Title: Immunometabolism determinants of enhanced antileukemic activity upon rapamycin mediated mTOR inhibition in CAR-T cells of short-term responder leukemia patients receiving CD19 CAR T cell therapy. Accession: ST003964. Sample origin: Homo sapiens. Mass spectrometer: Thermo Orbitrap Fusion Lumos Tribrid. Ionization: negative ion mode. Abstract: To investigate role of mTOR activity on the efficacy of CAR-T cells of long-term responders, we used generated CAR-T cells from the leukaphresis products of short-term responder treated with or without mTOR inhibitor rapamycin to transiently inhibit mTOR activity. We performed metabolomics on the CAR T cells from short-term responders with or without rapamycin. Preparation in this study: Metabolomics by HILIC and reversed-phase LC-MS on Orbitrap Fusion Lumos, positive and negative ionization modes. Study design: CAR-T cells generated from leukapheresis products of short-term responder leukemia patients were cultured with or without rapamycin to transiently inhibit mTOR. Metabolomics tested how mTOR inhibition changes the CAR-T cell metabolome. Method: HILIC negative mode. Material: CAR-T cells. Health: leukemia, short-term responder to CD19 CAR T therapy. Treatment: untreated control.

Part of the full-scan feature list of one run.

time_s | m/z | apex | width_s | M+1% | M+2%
764 | 232.9525 | 4.8e4 | 5 | - | -
765 | 117.0194 | 3.0e5 | 12 | 6 | -
765 | 132.8679 | 2.1e5 | 20 | - | -
765 | 96.9661 | 1.0e5 | 2 | - | -
765 | 302.5339 | 5.6e4 | 3 | - | -
766 | 96.9659 | 1.3e5 | 4 | - | -
766 | 218.0307 | 4.2e4 | 5 | - | -
767 | 131.0350 | 7.8e4 | 5 | - | -
767 | 175.9466 | 6.0e4 | 16 | - | -
768 | 114.0276 | 4.1e5 | 13 | - | -
768 | 131.0827 | 3.3e5 | 4 | - | -
768 | 132.0303 | 2.6e5 | 2 | - | -
768 | 289.0332 | 2.6e5 | 8 | 9 | -
768 | 467.0354 | 1.7e5 | 8 | - | -
768 | 252.9244 | 9.8e4 | 14 | - | -
768 | 369.0585 | 9.5e4 | 7 | - | -
768 | 255.1076 | 8.7e4 | 8 | - | -
768 | 489.0175 | 8.3e4 | 7 | - | -
768 | 304.0789 | 7.3e4 | 4 | - | -
768 | 586.9948 | 7.1e4 | 8 | - | -
768 | 271.0815 | 2.3e5 | 8 | 7 | -
768 | 445.0537 | 1.6e5 | 4 | 13 | -
768 | 103.0037 | 1.2e5 | 57 | - | -
768 | 246.9502 | 7.1e4 | 10 | - | -
768 | 565.0128 | 4.9e4 | 7 | - | -
769 | 198.9832 | 2.0e5 | 16 | - | -
769 | 293.0635 | 1.7e5 | 8 | 10 | -
769 | 234.9138 | 1.2e5 | 12 | - | -
769 | 613.1414 | 5.1e4 | 4 | - | -
769 | 132.0303 | 2.5e5 | 3 | - | -
769 | 112.9374 | 1.7e5 | 5 | - | -
769 | 391.0406 | 1.2e5 | 7 | - | -
769 | 184.9858 | 1.1e5 | 6 | - | -
769 | 265.9289 | 9.5e4 | 16 | - | -
769 | 204.0149 | 5.9e4 | 5 | - | -
769 | 510.9998 | 4.2e4 | 7 | - | -
770 | 259.0225 | 3.4e5 | 15 | 8 | -
770 | 98.9559 | 2.2e5 | 3 | - | -
770 | 131.0350 | 7.6e4 | 4 | - | -
770 | 337.0826 | 5.7e4 | 4 | - | -
771 | 196.9761 | 4.2e5 | 5 | 4 | 5
771 | 320.0626 | 3.9e5 | 4 | 13 | -
771 | 131.0826 | 3.3e5 | 5 | 6 | -
771 | 145.0983 | 3.0e5 | 9 | 7 | -
771 | 302.0520 | 2.3e5 | 4 | 16 | -
771 | 96.9723 | 1.5e5 | 5 | - | -
771 | 98.9642 | 8.7e4 | 2 | - | -
771 | 240.0515 | 5.9e4 | 4 | - | -
771 | 152.9864 | 4.1e4 | 6 | - | -
771 | 97.9594 | 1.3e5 | 2 | - | -
771 | 96.9626 | 1.0e5 | 3 | - | -
774 | 196.9322 | 1.9e5 | 4 | - | -
774 | 418.0303 | 1.3e5 | 4 | 15 | -
774 | 195.9268 | 1.2e5 | 3 | - | -
774 | 176.9170 | 1.2e5 | 3 | - | -
774 | 369.0391 | 9.1e4 | 3 | - | -
774 | 178.9634 | 7.2e4 | 4 | - | -
774 | 236.8933 | 6.9e4 | 5 | - | -
774 | 336.8587 | 6.7e4 | 3 | - | -
774 | 278.9402 | 5.5e4 | 4 | - | -
774 | 292.9049 | 5.4e4 | 5 | - | -
774 | 175.9371 | 4.2e4 | 5 | - | -
774 | 155.0018 | 5.4e5 | 4 | - | -
774 | 254.9039 | 3.8e5 | 5 | - | -
774 | 79.9574 | 2.6e5 | 5 | - | -
774 | 97.9594 | 2.6e5 | 4 | - | -
774 | 314.8960 | 2.2e5 | 5 | - | -
774 | 115.0401 | 2.1e5 | 4 | 8 | -
774 | 336.8780 | 1.9e5 | 5 | - | -
774 | 121.0296 | 1.9e5 | 13 | - | -
774 | 265.9195 | 1.6e5 | 5 | 9 | -
774 | 293.0124 | 1.5e5 | 3 | - | -
774 | 336.8683 | 1.1e5 | 3 | - | -
774 | 272.9144 | 1.0e5 | 4 | - | -
774 | 252.9426 | 9.8e4 | 4 | - | -
774 | 288.9871 | 9.5e4 | 3 | - | -
774 | 218.9052 | 8.0e4 | 3 | - | -
774 | 399.0832 | 6.7e4 | 8 | - | -
774 | 314.8862 | 5.7e4 | 3 | - | -
774 | 330.8609 | 5.5e4 | 3 | - | -
774 | 218.9146 | 4.9e4 | 5 | - | -
774 | 293.0538 | 4.5e4 | 4 | - | -
775 | 131.0826 | 3.1e5 | 5 | - | -
775 | 129.0558 | 1.6e5 | 46 | - | -
775 | 231.9786 | 1.3e5 | 114 | - | -
775 | 238.9010 | 1.1e5 | 5 | - | -
775 | 212.9806 | 6.6e4 | 4 | - | -
775 | 200.9448 | 5.1e4 | 6 | - | -
775 | 252.9149 | 5.1e4 | 6 | - | -
775 | 358.8602 | 4.7e4 | 6 | - | -
777 | 354.0617 | 1.1e5 | 5 | 13 | -
778 | 131.0350 | 6.5e4 | 7 | - | -
779 | 336.8876 | 4.3e5 | 28 | - | -
779 | 116.9286 | 2.1e5 | 15 | - | -
779 | 158.9255 | 4.2e4 | 17 | - | -
779 | 132.8679 | 2.3e5 | 7 | - | -
779 | 115.0401 | 1.9e5 | 7 | - | -
779 | 191.0110 | 6.7e4 | 34 | - | -
779 | 532.8413 | 6.2e4 | 12 | - | -
780 | 434.8644 | 1.4e5 | 18 | - | -
780 | 236.9028 | 1.3e5 | 17 | - | -
780 | 314.8803 | 6.5e4 | 14 | - | -
780 | 247.0573 | 5.6e4 | 5 | - | -
780 | 254.9133 | 5.7e5 | 17 | - | -
780 | 338.0666 | 1.6e5 | 5 | 12 | -
781 | 155.0018 | 5.0e5 | 5 | - | -
781 | 140.0119 | 5.6e4 | 26 | - | -
782 | 121.0298 | 1.8e5 | 5 | - | -
782 | 450.8296 | 7.2e4 | 28 | - | -
783 | 278.9497 | 4.8e4 | 16 | - | -
783 | 116.9286 | 2.1e5 | 37 | - | -
783 | 115.0401 | 2.0e5 | 4 | - | -
783 | 131.0350 | 7.8e4 | 5 | - | -
784 | 114.0277 | 3.8e5 | 23 | - | -
784 | 456.8464 | 9.3e4 | 24 | - | -
784 | 276.8952 | 6.4e4 | 31 | - | -
785 | 98.9725 | 1.8e5 | 4 | - | -
785 | 312.8912 | 5.1e4 | 28 | - | -
786 | 96.9746 | 1.2e5 | 13 | - | -
786 | 239.0166 | 5.2e5 | 11 | 5 | 9
786 | 131.0350 | 8.7e4 | 9 | - | -
787 | 155.0018 | 5.3e5 | 3 | - | -
787 | 88.9881 | 2.4e5 | 44 | - | -
788 | 260.9976 | 5.4e4 | 21 | - | -
788 | 195.0310 | 4.6e4 | 13 | - | -
789 | 132.8679 | 2.3e5 | 31 | - | -
789 | 98.9720 | 1.8e5 | 20 | - | -
790 | 265.9289 | 1.0e5 | 29 | - | -
790 | 246.9502 | 6.9e4 | 29 | - | -
790 | 191.0117 | 5.2e4 | 13 | - | -
790 | 198.9833 | 2.0e5 | 31 | - | -
790 | 98.9739 | 6.7e4 | 23 | - | -
790 | 176.9431 | 6.3e4 | 30 | - | -
791 | 178.9728 | 4.7e5 | 70 | 3 | -
791 | 234.9138 | 2.2e5 | 29 | - | -
791 | 121.0295 | 1.9e5 | 13 | - | -
791 | 96.9753 | 1.4e5 | 5 | - | -
791 | 195.0532 | 9.0e4 | 14 | - | -
791 | 202.9457 | 5.9e4 | 28 | - | -
792 | 127.0014 | 1.4e5 | 49 | - | -
792 | 274.9044 | 7.3e4 | 48 | - | -
794 | 425.0810 | 2.0e5 | 7 | - | -
794 | 131.0350 | 8.4e4 | 2 | - | -
794 | 237.0915 | 8.1e4 | 61 | - | -
795 | 121.0295 | 2.1e5 | 4 | - | -
795 | 252.9244 | 2.0e5 | 29 | - | -
795 | 175.9466 | 5.8e4 | 32 | - | -
795 | 258.9501 | 5.0e4 | 29 | - | -
796 | 238.9106 | 5.3e4 | 32 | - | -
796 | 282.9578 | 4.3e4 | 45 | - | -
796 | 115.0401 | 2.1e5 | 4 | - | -
796 | 168.0432 | 1.6e5 | 34 | - | -
796 | 154.0623 | 9.4e4 | 34 | - | -
796 | 131.0350 | 8.2e4 | 4 | - | -
797 | 242.0800 | 2.0e5 | 33 | - | -
797 | 134.0177 | 5.2e4 | 40 | - | -
797 | 263.9400 | 4.4e4 | 48 | - | -
797 | 96.9655 | 4.1e4 | 5 | - | -
798 | 96.9760 | 1.5e5 | 3 | - | -
798 | 298.9317 | 1.2e5 | 33 | - | -
798 | 236.9483 | 6.7e4 | 127 | - | -
798 | 346.8429 | 5.6e4 | 57 | - | -
798 | 426.0227 | 5.0e4 | 48 | - | -
798 | 260.9758 | 9.3e4 | 68 | - | -
798 | 368.8248 | 5.6e4 | 65 | - | -
799 | 280.0357 | 1.0e5 | 25 | - | -
800 | 96.9759 | 1.5e5 | 4 | - | -
800 | 131.0350 | 9.3e4 | 4 | - | -
801 | 101.0245 | 1.9e5 | 33 | - | -
801 | 129.0558 | 1.6e5 | 29 | - | -
802 | 254.9590 | 2.4e5 | 125 | - | -
803 | 115.0401 | 2.2e5 | 5 | - | -
803 | 156.9976 | 8.4e4 | 137 | - | -
806 | 147.0300 | 8.7e4 | 80 | - | -
806 | 127.0765 | 5.3e4 | 62 | - | -
806 | 96.9728 | 7.0e4 | 15 | - | -
806 | 175.0612 | 4.9e4 | 64 | - | -
806 | 412.8714 | 4.8e4 | 28 | - | -
808 | 129.0557 | 1.5e5 | 3 | - | -
808 | 165.0194 | 9.2e4 | 93 | - | -
808 | 115.0401 | 2.3e5 | 5 | - | -
809 | 127.0013 | 1.2e5 | 38 | - | -
809 | 171.0664 | 2.2e5 | 58 | 10 | -
809 | 131.0350 | 1.0e5 | 5 | - | -
809 | 161.0456 | 9.5e4 | 69 | - | -
810 | 121.0445 | 1.3e5 | 48 | - | -
811 | 238.9813 | 1.9e5 | 26 | - | -
811 | 72.9931 | 1.5e5 | 51 | - | -
811 | 298.9192 | 7.8e4 | 17 | - | -
811 | 220.9708 | 4.2e4 | 27 | - | -
811 | 178.9602 | 1.0e5 | 25 | - | -
811 | 258.9265 | 4.8e4 | 20 | - | -
812 | 184.0102 | 9.3e4 | 21 | - | -
812 | 203.0231 | 2.6e5 | 29 | - | -
812 | 260.9632 | 1.5e5 | 29 | 14 | -
812 | 336.9498 | 5.6e4 | 42 | - | -
812 | 254.9487 | 5.3e4 | 28 | - | -
812 | 342.9665 | 4.9e4 | 26 | - | -
813 | 119.0170 | 1.7e5 | 134 | - | -
813 | 283.0286 | 1.2e5 | 35 | - | -
